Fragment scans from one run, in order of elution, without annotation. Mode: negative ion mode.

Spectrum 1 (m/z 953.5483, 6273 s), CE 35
319.2388;0.066 379.2968;0.069 558.6734;0.073 629.2164;0.255 657.3142;0.166 667.5798;0.040 907.3092;1.000 915.4068;0.053 921.6263;0.058 934.8057;0.054

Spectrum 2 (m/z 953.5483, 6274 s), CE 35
629.3879;0.052 657.1868;0.167 907.3330;1.000

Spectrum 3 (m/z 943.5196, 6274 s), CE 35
277.2664;0.287 287.1748;0.090 305.1736;0.075 379.1803;0.437 397.1672;1.000 415.2766;0.171 519.5883;0.054 629.2141;0.424 647.2984;0.222 657.1599;0.261 675.2088;0.179 907.2288;0.475 924.5173;0.192 925.6807;0.062

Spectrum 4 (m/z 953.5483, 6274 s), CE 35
511.1326;0.488 630.0106;0.482 645.9540;0.268 661.8012;0.279 676.5430;0.378 700.9218;0.994 774.8588;0.529 843.6047;0.513 895.1597;0.532 908.4789;1.000 911.8215;0.647 923.6935;0.449 928.0806;0.310 936.8120;0.528

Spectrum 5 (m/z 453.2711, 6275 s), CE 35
407.3820;1.000 435.0907;0.045

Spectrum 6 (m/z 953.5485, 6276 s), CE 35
379.3693;0.110 396.8430;0.266 448.3071;0.059 566.5410;0.119 629.0705;0.220 657.2999;0.312 696.6462;0.090 758.6764;0.061 899.0782;0.094 907.2210;1.000 917.5767;0.087 920.2439;0.054 921.7769;0.052 936.6577;0.101

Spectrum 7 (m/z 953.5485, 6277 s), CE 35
575.8997;0.063 629.2612;0.060 699.7302;0.118 751.7525;0.060 844.3796;0.053 875.9893;0.048 891.8692;0.066 894.6818;0.043 907.2277;1.000 908.3484;0.228 910.0167;0.099 935.4575;0.053 936.2125;0.200 937.9858;0.124

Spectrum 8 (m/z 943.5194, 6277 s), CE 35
277.2711;0.323 379.2207;0.791 397.2132;1.000 415.1891;0.195 629.1607;0.521 647.1816;0.263 657.1281;0.394 675.2682;0.071 837.7807;0.046 882.3295;0.045 907.3730;0.587 924.5739;0.403 925.5079;0.224

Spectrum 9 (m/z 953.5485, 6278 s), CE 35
380.2281;0.347 659.1633;0.178 685.7895;0.135 701.1225;0.254 793.4135;0.295 809.1841;0.256 881.8891;0.208 893.5437;0.126 908.3121;1.000 912.1675;0.160 913.7976;0.291 923.5466;0.301 937.8325;0.466 940.0589;0.259

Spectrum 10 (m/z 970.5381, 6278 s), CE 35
594.5046;0.188 639.9671;0.452 694.7103;0.210 722.4287;0.647 802.7450;0.227 804.5375;0.534 815.6818;0.320 832.3950;0.198 910.4767;0.216 924.4537;0.588 939.2341;0.203 940.6644;0.242 951.5949;0.743 953.1025;1.000

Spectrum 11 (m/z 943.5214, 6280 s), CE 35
277.3132;0.373 287.1478;0.170 305.2293;0.171 379.1828;0.665 397.2009;1.000 415.3140;0.354 629.1104;0.403 647.0971;0.160 657.3503;0.648 675.3229;0.499 899.1023;0.151 907.2866;0.659 924.6760;0.330 925.5634;0.172

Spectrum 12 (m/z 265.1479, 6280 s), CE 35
79.8809;1.000 112.8424;0.060 132.9992;0.052 180.7981;0.357 191.0573;0.549 203.0191;0.204 205.0799;0.208 206.9234;0.181 219.1326;0.125 221.0950;0.121 236.9224;0.407 238.0826;0.093 247.2177;0.537

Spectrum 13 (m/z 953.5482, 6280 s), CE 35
381.1968;0.742 420.4866;0.411 429.4489;0.494 565.6794;0.347 578.9040;0.745 599.3992;0.629 676.3295;0.328 750.8855;0.670 847.1778;0.449 857.6518;0.419 908.6006;0.812 918.1536;0.494 937.3618;1.000 939.1829;0.729

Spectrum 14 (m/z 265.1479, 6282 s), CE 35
80.0662;1.000 153.0068;0.181 181.7957;0.281 221.2468;0.612 223.2774;0.497

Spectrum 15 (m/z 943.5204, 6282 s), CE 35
277.2935;0.323 379.2874;0.855 397.1731;1.000 398.1371;0.347 629.1932;0.291 630.4078;0.267 647.3223;0.339 657.2105;0.530 794.6257;0.303 883.8396;0.197 907.0797;0.409 908.3157;0.490 908.9456;0.234 926.8387;0.242

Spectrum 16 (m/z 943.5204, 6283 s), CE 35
378.9982;0.078 380.1510;0.072 397.3376;0.363 398.1053;0.051 647.3794;0.047 657.1049;0.045 658.3455;0.063 675.1823;0.107 881.1380;1.000 885.9426;0.054 900.9273;0.061 906.9710;0.062 926.4738;0.077 927.6778;0.077

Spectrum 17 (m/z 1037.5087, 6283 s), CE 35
579.7133;0.460 622.7553;0.455 679.6214;0.356 688.5443;0.225 709.4290;0.678 768.0745;0.180 771.1836;0.330 872.7920;0.818 937.6038;1.000 940.1581;0.136 991.3638;0.401 994.0682;0.229 1019.6964;0.192

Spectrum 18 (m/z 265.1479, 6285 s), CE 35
96.9080;1.000

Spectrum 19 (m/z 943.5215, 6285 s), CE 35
277.2996;0.423 319.3227;0.387 379.1480;0.591 380.2210;0.273 397.1091;0.839 415.1301;0.373 629.4840;0.508 647.4999;0.251 648.3263;0.245 657.3044;1.000 675.8635;0.343 907.2773;0.711 908.4042;0.604 926.7503;0.797

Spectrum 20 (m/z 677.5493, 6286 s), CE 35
323.2162;0.154 324.1569;0.190 528.6177;0.159 531.6144;0.125 561.6503;0.124 602.9991;0.135 615.4824;0.852 617.2073;0.128 623.0124;0.128 631.7110;0.208 633.5294;0.670 634.3362;0.125 659.4348;1.000 660.1320;0.147

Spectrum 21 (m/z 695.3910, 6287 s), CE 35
297.0910;0.311 309.1349;0.150 311.2111;0.318 325.1106;0.110 331.2416;0.131 353.2436;0.121 385.1976;0.585 575.5601;0.091 619.6331;0.090 631.1547;0.113 635.4416;0.166 645.4984;0.093 663.4680;1.000 677.4205;0.333

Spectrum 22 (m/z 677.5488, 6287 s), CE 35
323.1656;0.150 448.8026;0.110 484.2639;0.104 583.3218;0.093 592.9266;0.099 603.3848;0.267 615.6537;0.675 623.6262;0.343 629.7905;0.149 631.4689;0.213 633.3477;0.995 634.1364;0.140 641.0937;0.259 659.4802;1.000

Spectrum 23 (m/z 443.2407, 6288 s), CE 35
241.1789;0.112 270.9281;0.095 285.8986;0.106 301.3090;0.094 385.2308;0.319 387.3301;0.627 389.4413;0.222 397.4896;0.321 399.3885;0.717 401.3531;0.137 407.4073;1.000 411.4298;0.181 424.4368;0.241 425.3356;0.848

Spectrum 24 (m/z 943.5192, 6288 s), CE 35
277.2515;0.354 379.3013;1.000 397.2011;0.999 415.3755;0.347 557.3283;0.469 629.2884;0.480 648.4315;0.352 658.2428;0.410 676.1823;0.740 859.1883;0.364 885.8030;0.477 908.2551;0.643 925.7225;0.878 926.9982;0.708

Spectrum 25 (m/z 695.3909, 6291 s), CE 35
297.1588;0.484 299.2352;0.088 309.1533;0.243 311.2172;0.396 325.1894;0.147 331.1084;0.154 343.1193;0.088 353.3021;0.144 385.2501;0.347 619.5806;0.182 631.0272;0.157 635.4880;0.303 663.5433;1.000 677.5630;0.173

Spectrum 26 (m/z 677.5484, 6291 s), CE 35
323.1328;0.119 571.4184;0.232 589.5339;0.221 593.1455;0.119 603.1241;0.152 613.0113;0.860 615.6308;0.765 617.4741;0.133 631.5024;0.196 633.5848;1.000 641.2850;0.183 645.2684;0.290 647.2761;0.198 659.6973;0.443

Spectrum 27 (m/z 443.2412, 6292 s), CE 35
352.1860;0.151 363.2559;0.237 370.2617;0.256 381.4281;0.402 386.2489;0.140 387.3829;0.228 389.4426;0.335 397.0453;0.769 399.4120;0.168 401.4312;0.254 407.3066;1.000 424.2905;0.146 425.4629;0.594 428.2727;0.158

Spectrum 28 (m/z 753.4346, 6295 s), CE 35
325.1964;0.232 356.4137;0.186 455.2256;0.193 468.4743;0.240 623.6945;0.190 633.6983;0.317 672.9395;0.233 695.3930;0.229 699.7698;0.424 708.5318;0.221 709.9074;0.215 721.5964;0.667 734.8552;1.000 735.6531;0.224

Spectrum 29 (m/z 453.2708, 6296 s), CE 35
407.3374;1.000 435.1602;0.057

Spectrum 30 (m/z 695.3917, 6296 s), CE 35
269.0922;0.068 297.1490;0.315 299.1534;0.084 309.1989;0.171 311.1738;0.324 325.0490;0.152 331.1616;0.151 353.1569;0.068 385.2203;0.301 619.6107;0.110 631.1502;0.136 635.4108;0.444 663.5414;1.000 677.6103;0.089

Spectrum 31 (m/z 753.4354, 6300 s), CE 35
312.3643;0.498 323.3279;0.307 479.3364;0.443 593.4221;0.347 607.8347;0.453 672.5914;0.311 695.3048;1.000 700.9080;0.596 708.3280;0.436 716.4726;0.900 717.6747;0.950 721.7615;0.715 725.7186;0.359 734.5660;0.782

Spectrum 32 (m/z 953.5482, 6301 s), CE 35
546.9253;0.453 606.2309;0.243 626.4219;0.294 773.4067;0.167 817.6904;0.188 893.4855;0.226 899.5775;0.183 907.3029;1.000 909.3293;0.433 917.7893;0.138 935.7093;0.203 936.8618;0.178 937.9685;0.354 953.5476;0.269

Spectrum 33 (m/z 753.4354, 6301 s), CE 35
679.3850;0.041 701.6822;1.000 723.5877;0.105

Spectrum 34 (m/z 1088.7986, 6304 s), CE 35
712.7728;0.883 758.3291;0.163 759.2818;0.097 1042.6013;0.948 1043.3318;0.740 1043.9604;1.000

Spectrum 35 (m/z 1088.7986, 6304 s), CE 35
1044.8763;1.000

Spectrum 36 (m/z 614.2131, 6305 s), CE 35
570.3228;0.413 573.9594;1.000

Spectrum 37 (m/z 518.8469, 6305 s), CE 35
465.4720;0.538 470.2968;0.312 475.6108;0.382 501.6651;1.000

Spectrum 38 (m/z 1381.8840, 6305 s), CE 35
1337.9294;1.000

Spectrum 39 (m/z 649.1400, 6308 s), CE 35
585.9545;0.105 589.4158;0.042 605.2593;1.000

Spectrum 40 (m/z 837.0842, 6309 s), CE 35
703.1334;0.141 733.1501;0.056 751.0978;0.307 793.2104;1.000

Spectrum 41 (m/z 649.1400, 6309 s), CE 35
522.6311;0.043 524.7310;0.127 565.0189;0.056 586.7682;0.052 590.0549;0.096 606.2678;1.000

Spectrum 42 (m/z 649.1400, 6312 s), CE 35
517.1431;0.138 560.3262;0.173 561.0286;0.166 562.9123;0.109 564.7308;1.000 588.4777;0.223 589.4307;0.158 604.9432;0.598 606.1016;0.496 607.3109;0.169 618.4589;0.148 619.3484;0.167 628.1425;0.129 640.1949;0.185

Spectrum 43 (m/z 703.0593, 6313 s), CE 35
617.1926;1.000 634.9515;0.106 659.0745;0.216

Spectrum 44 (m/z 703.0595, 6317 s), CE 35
617.1254;1.000 634.9470;0.124 658.5607;0.070 659.2017;0.248

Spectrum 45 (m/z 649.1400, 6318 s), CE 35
517.1987;0.171 551.4713;0.147 560.6545;0.133 564.8405;1.000 565.6641;0.135 590.9211;0.147 602.9291;0.448 604.3132;0.132 605.2864;0.674 606.1315;0.112 617.2763;0.167 618.5881;0.250 619.8588;0.137 630.8204;0.147

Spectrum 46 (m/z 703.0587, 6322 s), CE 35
616.6067;0.190 617.2767;1.000 618.7428;0.064 634.9881;0.167 659.0494;0.307

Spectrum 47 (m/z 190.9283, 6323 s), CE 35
146.9157;1.000

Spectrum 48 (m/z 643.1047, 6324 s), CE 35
545.2081;1.000 558.9246;0.067 599.0917;0.071 601.2842;0.296 624.9433;0.058

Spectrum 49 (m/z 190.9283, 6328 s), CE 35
146.9749;1.000

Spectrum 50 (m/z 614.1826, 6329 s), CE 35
523.2556;0.328 529.7785;0.765 538.3090;0.351 539.6761;0.391 540.8900;0.365 547.3859;0.343 549.7120;0.260 556.7657;0.271 567.9457;0.640 569.8150;0.293 570.6247;0.755 571.6688;1.000 591.9582;0.374 598.4835;0.336

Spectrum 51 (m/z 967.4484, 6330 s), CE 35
504.2432;0.311 737.5993;0.295 821.9657;0.327 879.9488;0.294 882.3878;0.364 907.1162;0.298 915.1245;0.304 920.7941;0.326 921.6937;0.783 922.6901;1.000 923.5350;0.312 924.7964;0.951 933.9149;0.651 949.4580;0.295

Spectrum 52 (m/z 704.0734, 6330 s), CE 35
615.8931;0.150 617.2021;0.842 618.2034;1.000 619.4800;0.113 620.9763;0.112 630.7272;0.138 634.9851;0.117 635.9372;0.125 646.1588;0.076 657.8875;0.151 659.1330;0.145 660.1909;0.232 660.9041;0.129 681.1613;0.188

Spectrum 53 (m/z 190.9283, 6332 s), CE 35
146.8359;1.000

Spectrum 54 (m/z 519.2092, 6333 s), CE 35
299.0100;0.151 375.0400;0.261 397.8929;0.154 428.8433;0.150 430.8625;0.126 434.8568;0.618 435.8339;0.160 448.0895;0.133 457.3206;0.147 474.7451;1.000 475.7816;0.706 491.7796;0.263 496.7916;0.268 501.5568;0.314

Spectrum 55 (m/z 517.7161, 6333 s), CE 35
327.2016;0.120 354.9391;0.139 429.4665;0.187 434.2476;0.175 456.1986;0.257 471.7893;0.282 473.9908;1.000 476.7364;0.324 482.6572;0.155 486.3702;0.214 489.4774;0.145 499.7314;0.268 502.4755;0.125 509.5878;0.287

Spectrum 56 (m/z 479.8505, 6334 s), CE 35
332.8396;0.443 334.1055;0.853 395.0191;0.502 396.0230;1.000 405.7091;0.539 419.9930;0.377 433.5183;0.548 436.8500;0.929 438.0926;0.371 450.4764;0.915 457.4971;0.812 461.3807;0.911 462.2169;0.736 471.0643;0.348

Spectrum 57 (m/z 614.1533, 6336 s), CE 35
521.6777;0.173 523.8106;0.196 529.9379;0.468 533.3293;0.219 552.0950;0.189 552.8867;0.260 567.9814;0.368 570.4004;0.969 572.4836;1.000 576.6064;0.261 583.6784;0.283 591.1282;0.172 595.9731;0.737 604.6204;0.336

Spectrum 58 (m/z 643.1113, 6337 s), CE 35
545.2856;1.000 552.6794;0.044 559.7969;0.058 582.7947;0.042 596.7933;0.110 598.8351;0.110 599.6392;0.063 601.1279;0.308 621.5663;0.091 624.9443;0.057

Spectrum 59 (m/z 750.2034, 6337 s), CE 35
577.5166;0.159 646.5842;0.200 660.0757;0.316 662.4449;0.382 663.9621;0.269 665.6528;0.542 666.7735;0.523 675.3027;0.187 691.6130;0.363 703.5991;0.205 704.9941;0.282 705.7385;1.000 727.1447;0.331 740.9764;0.193

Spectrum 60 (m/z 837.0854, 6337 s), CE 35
674.5845;0.248 703.5093;0.354 747.6334;0.302 750.6496;0.371 751.3863;0.530 752.5977;0.918 762.5573;0.212 777.8823;0.215 783.9859;0.247 790.8495;0.413 792.7705;0.878 793.4283;1.000 814.8681;0.271 818.5735;0.374

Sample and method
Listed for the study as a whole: Petroselinum crispum, blank sample
Mass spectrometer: LTQ-FT (Thermo Fisher Scientific)
Sample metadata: organism: Petroselinum crispum; cultivar: Paramount; treatment: cultivation shelf grown
Project: LC-MS analysis of parsley
Repository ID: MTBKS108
